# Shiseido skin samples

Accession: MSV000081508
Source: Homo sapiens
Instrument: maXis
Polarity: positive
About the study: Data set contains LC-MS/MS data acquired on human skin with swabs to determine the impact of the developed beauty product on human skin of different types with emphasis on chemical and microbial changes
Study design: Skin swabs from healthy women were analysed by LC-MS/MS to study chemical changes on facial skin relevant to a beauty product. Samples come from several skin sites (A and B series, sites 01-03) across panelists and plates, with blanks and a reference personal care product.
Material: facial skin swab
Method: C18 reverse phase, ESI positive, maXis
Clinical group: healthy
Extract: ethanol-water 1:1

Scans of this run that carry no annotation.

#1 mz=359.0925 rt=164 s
[
155.0688; 165
158.9963; 223
167.0690; 252
181.0486; 246
181.0851; 207
193.0874; 172
208.0569; 123
219.0980; 353
235.9095; 163
239.0759; 119
248.0913; 139
249.1098; 269
250.0531; 129
253.0421; 334
271.0689; 137
288.8572; 152
297.0713; 130
319.8584; 121
320.1014; 999
321.1109; 122
326.8545; 129
329.1073; 364
]

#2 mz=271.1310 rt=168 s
[
145.0386; 60
161.0619; 68
167.1682; 63
174.0675; 55
176.9003; 60
183.0754; 65
201.0181; 81
204.0801; 62
207.0553; 83
209.9475; 49
216.9395; 79
223.0851; 49
227.1047; 113
230.9285; 91
233.0639; 51
234.9527; 324
235.9548; 159
249.1147; 212
251.0894; 97
252.9602; 351
254.9621; 100
271.1308; 999
]

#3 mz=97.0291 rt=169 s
[
97.0080; 999
]

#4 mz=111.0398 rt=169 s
[
79.0168; 341
88.0237; 999
91.0274; 268
99.0127; 243
100.0348; 218
109.0410; 243
]

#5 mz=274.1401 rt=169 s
[
110.0348; 447
164.8959; 657
181.0538; 986
185.0057; 486
216.9401; 611
223.9269; 611
231.0166; 486
234.9553; 999
235.8503; 72
236.9529; 289
237.0241; 939
238.9513; 453
246.1454; 900
250.9416; 460
252.9649; 440
254.9506; 552
263.9897; 539
264.1518; 598
265.0499; 158
271.0930; 539
]

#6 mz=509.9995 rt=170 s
[
98.9730; 161
169.0132; 228
242.9370; 182
247.9287; 170
265.0658; 200
299.9262; 191
299.9828; 163
317.3576; 166
320.9155; 168
335.8172; 202
359.0107; 165
381.7918; 170
442.4992; 186
449.8366; 165
451.4958; 283
460.3384; 158
463.4744; 177
489.4878; 202
491.9319; 172
498.5013; 802
507.4946; 999
507.9967; 324
]

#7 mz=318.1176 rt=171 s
[
102.9695; 241
134.9943; 312
158.9978; 329
167.0670; 402
187.0734; 243
199.0601; 366
206.9205; 388
219.0649; 275
224.0045; 265
225.0790; 415
260.9077; 324
261.0338; 304
269.0630; 238
269.9140; 415
278.0931; 349
284.0857; 437
297.0816; 326
302.0851; 339
305.0963; 999
309.9152; 241
311.1086; 314
314.1057; 538
]

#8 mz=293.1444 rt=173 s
[
133.0836; 22
143.0947; 28
176.0760; 28
189.0426; 25
190.0515; 21
196.0774; 33
200.0545; 31
207.0551; 29
227.1508; 22
233.0691; 69
239.8885; 23
240.1111; 23
249.1169; 75
251.0774; 64
252.9709; 25
257.0854; 54
266.9071; 21
267.8977; 22
271.1300; 228
277.0924; 41
280.0651; 25
293.1435; 999
]

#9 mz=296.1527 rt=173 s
[
123.1181; 74
156.0406; 110
181.0537; 226
184.1338; 88
185.0348; 74
190.0839; 77
201.0131; 76
208.9521; 82
219.0203; 74
222.0950; 85
223.0261; 128
234.0515; 87
236.9763; 81
254.1558; 83
255.0670; 97
263.1054; 77
263.9140; 89
266.9549; 86
271.0505; 74
280.1347; 97
288.0729; 93
296.1520; 999
]

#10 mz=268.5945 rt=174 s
[
131.0872; 64
156.0546; 49
159.0802; 72
171.0768; 50
180.0785; 40
189.0919; 86
199.0742; 45
200.0387; 44
203.9155; 49
219.0953; 50
221.1196; 40
235.0792; 48
248.0823; 48
249.1116; 999
249.1449; 41
249.1730; 52
250.1142; 249
251.1155; 53
252.9709; 52
257.0901; 137
259.0484; 47
]

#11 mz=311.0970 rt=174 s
[
110.9739; 505
143.0042; 444
167.0702; 999
181.0612; 572
197.0213; 594
231.0085; 422
235.8703; 439
237.0328; 444
237.8734; 533
248.9028; 483
255.8805; 555
259.0484; 672
263.0529; 461
265.0660; 649
272.0063; 450
272.8895; 799
283.8957; 672
295.1327; 511
295.1945; 555
296.9008; 611
299.9085; 744
307.9051; 638
]

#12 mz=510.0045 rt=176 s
[
95.0123; 211
306.8877; 209
347.8951; 239
367.8667; 271
379.8155; 223
387.8562; 248
409.1103; 276
423.8089; 241
430.3318; 216
441.3282; 209
442.8040; 204
444.1722; 308
451.4911; 528
453.9590; 234
454.9307; 253
457.8456; 209
482.8993; 204
484.8225; 211
498.5005; 575
507.5051; 999
507.6596; 246
507.9982; 457
]

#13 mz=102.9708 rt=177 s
[
84.9614; 999
88.0154; 206
92.0219; 213
97.0345; 187
102.9700; 178
]

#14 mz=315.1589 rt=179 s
[
98.9735; 235
152.0585; 273
153.0085; 232
156.9789; 221
177.0037; 218
181.0490; 218
181.0886; 218
185.0380; 240
201.0034; 227
215.8843; 268
230.8799; 251
232.9447; 237
242.8455; 377
271.1296; 262
275.0881; 576
277.9060; 295
288.8948; 218
293.1331; 440
294.9254; 235
296.8392; 216
310.9124; 237
315.1605; 999
]

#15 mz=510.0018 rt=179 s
[
181.0489; 457
199.0606; 432
236.9554; 261
242.9756; 331
250.9148; 362
325.0899; 286
327.0462; 269
343.1065; 284
349.8817; 275
353.8672; 284
358.9399; 326
374.3545; 295
426.3767; 326
435.8373; 253
437.8470; 410
442.5067; 303
446.8570; 295
447.4556; 446
450.9531; 267
465.3094; 275
498.4923; 289
507.5066; 999
]

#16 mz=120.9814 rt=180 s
[
84.9601; 999
102.9694; 548
113.0357; 77
120.9809; 281
]

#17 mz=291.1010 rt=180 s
[
131.0496; 328
138.0635; 428
151.0365; 609
166.0730; 342
193.9391; 266
197.1091; 366
208.0535; 366
222.0542; 461
224.8869; 366
230.8867; 495
230.9298; 333
241.0567; 385
254.0647; 414
257.8895; 476
260.9163; 999
266.9022; 380
267.9553; 419
278.9263; 638
282.0942; 433
284.9131; 552
288.9119; 576
289.1070; 290
]

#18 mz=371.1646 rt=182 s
[
109.0257; 88
118.9993; 90
207.0523; 146
211.0984; 77
233.0679; 171
244.0740; 88
251.0763; 143
277.0916; 236
305.1579; 92
318.8574; 80
321.1190; 95
323.8860; 116
325.3601; 97
334.3577; 112
337.0574; 122
338.0576; 93
341.8775; 84
346.8644; 88
348.1590; 999
348.6779; 120
354.9033; 164
369.3752; 88
]

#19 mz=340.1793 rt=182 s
[
82.9444; 94
176.9008; 91
213.8850; 89
220.1472; 107
225.1398; 106
243.0736; 111
257.8787; 116
275.8692; 115
278.8616; 85
293.8613; 82
301.9174; 80
302.8832; 122
303.8704; 131
307.1713; 96
313.0908; 100
314.3834; 115
320.2141; 88
323.3891; 83
329.0531; 122
336.9084; 92
338.1715; 106
340.1753; 999
]

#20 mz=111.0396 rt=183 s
[
74.9748; 596
88.0228; 924
91.0266; 502
96.0076; 571
97.0255; 999
100.0310; 639
101.0330; 726
]

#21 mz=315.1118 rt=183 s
[
116.9850; 268
177.0037; 548
187.0469; 392
191.0663; 484
201.0183; 308
240.0806; 516
240.8985; 260
254.1039; 412
260.9099; 368
263.8867; 324
268.8772; 248
276.9160; 588
278.9054; 444
285.0725; 408
285.1176; 312
286.0816; 272
294.9251; 999
295.9213; 316
296.0839; 656
305.0898; 352
312.7349; 344
313.1091; 396
]

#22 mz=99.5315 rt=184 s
[
79.0157; 325
88.0219; 999
97.0266; 814
]

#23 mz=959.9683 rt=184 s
[
337.1595; 55
358.1043; 77
417.1309; 47
451.2050; 48
499.1593; 42
554.7144; 78
573.1416; 42
582.1997; 50
606.4643; 50
618.2518; 61
630.9403; 52
642.3452; 46
680.3812; 62
772.6722; 63
791.8456; 65
866.6580; 55
878.3868; 42
882.0244; 48
925.1186; 68
957.9896; 55
958.0310; 52
959.9619; 999
]

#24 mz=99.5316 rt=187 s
[
79.0164; 999
82.0194; 250
88.0197; 393
92.1286; 137
]

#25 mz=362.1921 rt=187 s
[
145.1020; 120
151.0801; 129
204.8760; 149
252.8831; 96
262.9250; 97
266.9215; 170
267.9416; 139
269.1574; 128
288.8470; 117
298.8983; 145
308.8525; 144
316.1526; 152
322.8600; 117
328.8833; 102
330.8768; 141
352.3903; 157
353.0013; 107
356.9124; 113
359.8744; 96
360.2488; 151
360.6904; 103
362.1904; 999
]

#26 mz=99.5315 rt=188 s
[
78.9958; 145
79.0182; 316
80.9920; 262
88.0225; 999
97.0278; 740
]

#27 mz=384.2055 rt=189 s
[
89.0597; 24
133.0863; 28
152.0598; 7
166.0893; 17
183.0684; 7
187.1027; 9
188.0996; 14
210.1105; 8
250.1210; 8
267.1177; 6
283.1789; 8
286.1293; 8
326.9146; 6
327.2097; 7
351.0784; 7
359.6900; 9
365.8520; 7
373.2133; 8
373.7127; 16
381.6969; 52
382.1989; 21
384.2031; 999
]

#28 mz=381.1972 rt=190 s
[
89.0602; 89
123.1146; 58
131.0660; 51
133.0856; 95
144.0757; 63
152.0631; 52
161.0631; 59
166.0954; 52
177.1069; 62
207.0506; 91
218.1026; 55
227.1038; 79
233.0684; 67
240.1060; 57
279.0979; 66
321.1148; 57
328.1533; 51
342.7591; 59
359.1779; 90
361.8886; 73
367.0983; 56
381.1953; 999
]

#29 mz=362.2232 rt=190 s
[
89.0610; 270
133.0862; 999
145.0709; 178
177.1135; 527
181.0483; 200
199.1138; 123
201.0297; 133
215.0581; 181
221.1410; 175
236.9039; 282
241.9413; 168
274.8882; 131
293.3537; 152
328.8774; 209
338.0869; 121
343.2273; 142
343.8877; 169
344.8021; 226
351.2061; 209
356.9186; 171
357.9015; 178
359.8795; 242
]

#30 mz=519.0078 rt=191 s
[
171.0672; 165
181.0469; 165
268.9360; 183
331.1213; 174
343.7813; 163
387.8519; 201
389.8368; 259
393.8998; 199
395.8740; 176
410.2630; 185
411.3409; 183
422.1971; 166
427.8271; 201
453.9523; 188
491.2197; 166
498.4895; 628
498.9916; 210
501.2220; 170
507.4961; 999
508.5125; 199
510.0021; 172
516.5238; 322
]

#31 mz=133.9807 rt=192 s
[
106.9635; 290
117.0629; 44
125.9906; 413
133.9783; 999
]

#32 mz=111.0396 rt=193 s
[
87.0018; 677
88.0205; 677
91.0271; 762
96.0070; 144
97.0329; 863
99.0145; 999
107.9487; 559
]

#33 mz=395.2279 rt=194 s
[
89.0592; 660
131.0672; 434
133.0871; 402
151.0475; 380
173.0947; 511
178.0981; 393
188.1041; 999
195.1269; 448
219.1190; 407
251.0595; 389
270.1716; 430
307.9318; 353
309.1671; 420
312.0449; 457
320.8257; 357
320.8999; 579
330.9184; 384
333.1761; 556
352.8459; 402
373.8727; 443
374.9074; 646
380.1128; 411
]

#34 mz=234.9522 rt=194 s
[
147.8530; 24
198.9327; 259
199.9275; 118
207.0535; 125
216.9381; 169
217.1414; 45
218.9332; 33
225.0605; 116
234.9513; 999
]

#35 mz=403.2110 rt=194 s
[
83.0484; 83
89.0621; 128
133.0858; 164
177.1128; 141
193.1337; 108
217.0763; 80
221.0360; 101
306.0814; 92
311.8287; 121
314.8375; 91
332.8508; 109
351.1915; 82
354.9794; 81
360.3107; 83
366.1005; 86
368.8792; 132
384.8989; 94
386.9055; 99
395.7218; 94
399.1368; 82
401.1200; 197
403.2049; 999
]

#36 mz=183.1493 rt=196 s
[
97.9584; 144
106.9624; 137
113.9612; 147
131.9747; 78
133.9785; 125
136.1373; 56
141.9604; 125
142.9899; 120
156.1372; 868
156.2029; 81
156.8690; 41
158.9889; 97
159.9713; 332
165.0882; 138
177.9894; 132
183.1525; 999
]

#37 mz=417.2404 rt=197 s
[
89.0603; 942
133.0861; 317
151.0990; 309
166.0927; 999
177.1111; 835
197.1112; 293
210.1182; 274
255.0397; 287
256.1565; 311
283.0844; 279
283.1757; 739
312.8905; 306
327.3315; 330
342.8643; 285
351.1743; 285
354.8344; 322
357.8620; 298
368.4030; 287
368.8783; 344
375.3747; 285
408.3638; 282
414.9060; 473
]

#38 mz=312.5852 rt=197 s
[
105.0695; 45
128.9872; 41
181.0510; 999
197.0130; 98
201.0140; 50
223.0426; 47
237.0278; 135
237.0859; 49
241.9401; 52
249.1186; 40
255.0149; 44
272.0217; 63
274.0802; 73
276.9090; 83
283.0819; 90
292.0780; 77
294.9144; 110
295.0481; 57
298.0385; 123
301.0713; 255
305.0578; 90
310.0828; 80
]

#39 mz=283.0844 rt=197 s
[
170.9962; 49
181.0500; 999
182.0527; 60
201.0058; 71
206.8882; 51
219.0161; 61
221.0482; 42
237.0273; 101
237.0459; 51
239.0612; 48
241.0690; 50
255.0356; 42
262.0771; 42
263.9006; 40
265.0751; 59
283.0851; 250
]

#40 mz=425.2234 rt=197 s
[
87.0448; 185
89.0619; 202
103.0444; 191
113.0476; 140
127.0370; 122
133.0850; 897
151.0952; 113
177.1135; 418
226.9752; 112
237.0217; 127
242.9748; 150
255.1386; 126
279.1369; 140
283.0797; 118
305.9871; 153
309.8734; 123
320.8950; 114
359.3556; 128
395.2209; 171
416.8627; 148
423.1897; 148
425.2231; 999
]

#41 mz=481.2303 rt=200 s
[
151.0385; 538
189.0437; 322
207.0691; 230
233.0699; 477
277.0954; 541
298.1648; 198
307.1286; 234
368.8848; 332
374.8221; 465
383.7017; 200
392.1782; 220
426.8176; 256
428.8655; 356
435.0123; 200
436.2173; 302
446.8699; 545
447.2386; 438
454.4337; 254
458.2184; 999
458.7332; 668
459.2261; 409
464.8755; 820
]

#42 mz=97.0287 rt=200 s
[
78.9963; 999
]

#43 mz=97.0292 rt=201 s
[
78.9967; 999
89.5054; 981
]

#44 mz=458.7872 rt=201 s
[
89.0602; 935
90.0612; 45
117.0941; 47
133.0858; 999
133.1409; 51
134.0883; 46
144.0773; 95
166.0915; 294
177.1129; 386
188.1024; 132
199.1007; 52
210.1171; 254
217.1058; 86
221.1400; 271
232.1360; 67
239.1555; 93
254.1435; 47
265.1681; 60
283.1775; 164
305.1528; 54
309.1934; 60
353.2111; 52
]

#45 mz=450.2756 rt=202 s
[
89.0596; 589
90.0626; 63
107.0962; 108
133.0859; 999
155.1031; 181
164.1080; 114
177.1117; 415
199.1228; 103
243.1570; 169
265.1625; 86
282.8611; 73
283.1856; 100
322.8391; 128
347.8395; 82
350.2307; 74
378.8386; 70
412.8336; 113
416.1819; 61
416.8641; 106
430.8766; 99
432.8820; 183
448.2350; 75
]

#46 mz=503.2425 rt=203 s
[
189.0458; 121
233.0687; 99
251.0813; 165
277.1003; 137
278.1007; 106
285.1259; 116
287.1496; 106
320.8748; 102
321.1180; 124
329.8902; 108
344.1054; 100
414.6981; 162
414.7185; 156
428.8438; 99
448.3244; 102
469.2422; 118
469.7482; 257
472.2542; 205
480.2385; 999
480.7354; 418
481.2438; 368
501.1762; 103
]

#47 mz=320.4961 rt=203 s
[
131.0693; 292
162.0756; 217
196.9126; 229
207.0477; 238
212.9219; 201
223.9288; 194
230.9278; 226
232.9336; 999
242.9439; 269
247.0814; 269
251.0870; 226
252.0578; 264
255.0304; 203
260.9138; 371
262.9171; 231
267.1275; 247
275.1902; 222
277.0943; 404
289.1084; 187
289.9158; 229
299.8978; 367
315.1819; 191
]

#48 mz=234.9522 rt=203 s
[
166.8932; 317
174.9486; 202
175.9326; 151
180.8976; 235
181.0373; 149
187.9267; 238
198.9250; 163
202.9484; 199
207.0498; 286
216.0515; 230
216.9451; 459
218.0937; 324
220.9604; 235
227.0430; 173
234.9504; 999
]

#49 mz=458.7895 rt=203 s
[
89.0582; 618
133.0840; 999
166.0941; 314
184.9371; 289
188.1027; 325
235.0899; 249
252.9277; 222
304.3570; 220
331.4022; 224
364.3348; 251
375.8355; 253
377.7982; 217
402.8230; 215
412.8520; 237
416.8460; 206
417.2486; 246
423.0384; 291
424.1203; 278
425.1212; 226
439.8055; 226
452.6642; 224
457.2802; 255
]

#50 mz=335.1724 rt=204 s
[
89.0603; 42
189.0436; 102
195.7655; 24
196.0869; 31
202.1098; 28
207.0523; 26
218.0951; 56
219.0980; 23
233.0668; 109
240.1137; 54
251.0792; 146
259.0840; 22
262.1239; 62
263.1053; 21
277.1001; 104
297.9172; 21
303.1135; 41
306.1546; 21
314.9226; 22
321.1244; 62
333.0627; 110
335.1709; 999
]

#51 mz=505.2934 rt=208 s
[
89.0601; 999
90.0624; 173
133.0874; 637
134.0880; 161
177.1111; 530
188.0959; 298
203.1328; 136
210.1171; 309
221.1418; 247
265.1660; 131
277.8841; 130
280.3479; 149
324.3435; 120
329.9048; 162
350.8582; 225
409.8669; 166
420.3589; 168
436.3104; 122
454.9632; 179
457.7953; 147
465.8344; 234
498.4917; 554
]

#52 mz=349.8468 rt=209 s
[
89.0612; 999
177.1149; 674
231.0538; 437
249.1066; 433
251.0647; 406
252.9056; 388
264.8470; 366
265.1827; 335
280.0974; 415
283.1764; 914
291.9033; 348
294.9279; 357
300.1502; 455
306.9019; 540
308.9048; 388
313.8442; 455
329.8803; 486
331.2236; 410
336.8916; 616
339.3915; 598
340.8937; 567
349.8428; 513
]

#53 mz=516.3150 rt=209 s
[
87.0469; 56
89.0598; 548
102.0625; 103
124.0799; 70
133.0867; 909
134.0887; 166
175.0983; 106
177.1114; 999
178.1140; 116
199.1220; 94
221.1403; 281
263.1519; 61
265.1714; 92
283.1704; 171
309.1945; 62
311.2096; 92
321.9656; 63
327.2066; 68
498.4945; 142
505.1056; 67
507.5062; 137
516.3104; 71
]

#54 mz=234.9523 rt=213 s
[
101.0617; 160
155.9180; 166
167.0242; 136
198.9277; 150
216.9436; 98
216.9640; 118
223.1292; 215
226.1150; 190
234.9489; 999
]

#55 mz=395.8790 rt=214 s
[
89.0601; 85
133.0874; 184
196.0856; 41
207.0555; 86
233.0694; 65
234.0734; 50
240.1130; 50
251.0800; 70
262.1268; 59
277.0916; 53
283.1834; 54
295.1074; 71
321.1168; 47
393.2183; 46
393.8732; 999
394.2058; 794
395.8773; 416
]

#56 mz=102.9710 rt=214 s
[
84.9589; 999
102.9692; 68
]

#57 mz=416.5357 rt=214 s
[
133.0854; 156
225.0613; 105
233.0686; 188
237.0642; 92
240.1102; 124
251.0779; 121
295.1031; 169
321.1257; 115
332.8677; 190
359.8815; 107
371.1932; 110
375.1638; 94
386.8918; 158
387.8771; 106
396.2130; 141
396.8778; 254
398.8475; 103
399.1918; 113
399.8615; 124
401.1997; 999
401.8654; 264
402.2066; 192
]

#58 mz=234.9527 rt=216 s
[
133.0677; 77
157.9216; 82
184.9342; 155
193.9423; 112
195.0651; 117
198.9334; 165
200.9271; 101
216.9588; 144
217.9395; 53
225.0598; 91
231.2208; 23
234.9532; 999
]

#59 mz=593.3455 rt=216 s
[
89.0600; 488
117.0915; 145
131.0681; 128
133.0633; 96
133.0859; 999
134.0868; 128
166.0916; 147
177.1134; 772
188.1073; 248
200.0993; 107
221.1416; 199
232.1314; 332
283.1737; 200
309.1932; 144
311.1767; 104
321.3832; 92
327.1973; 95
347.1630; 97
349.1837; 120
507.2784; 102
569.3124; 135
593.3458; 166
]

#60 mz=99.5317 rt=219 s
[
79.0179; 999
80.9924; 666
88.0213; 954
97.0332; 450
]

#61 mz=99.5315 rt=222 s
[
79.0183; 320
80.9957; 388
87.0033; 51
88.0242; 999
97.0073; 103
]

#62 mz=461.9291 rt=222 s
[
89.0609; 787
117.0935; 97
133.0860; 999
144.0795; 279
155.0986; 110
166.0901; 340
175.0934; 85
177.1130; 652
188.1033; 315
189.0471; 85
196.0834; 89
210.1158; 209
221.1389; 248
232.1254; 84
233.0697; 97
239.1508; 97
249.1223; 87
254.1427; 102
265.1619; 94
283.1743; 283
327.1979; 92
437.2318; 87
]

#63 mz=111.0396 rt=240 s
[
77.9982; 121
79.0179; 999
87.0044; 364
88.0055; 145
88.0242; 618
91.0278; 162
96.0101; 275
97.0293; 493
98.9670; 58
99.0127; 86
99.0393; 62
100.0127; 142
100.0308; 171
]
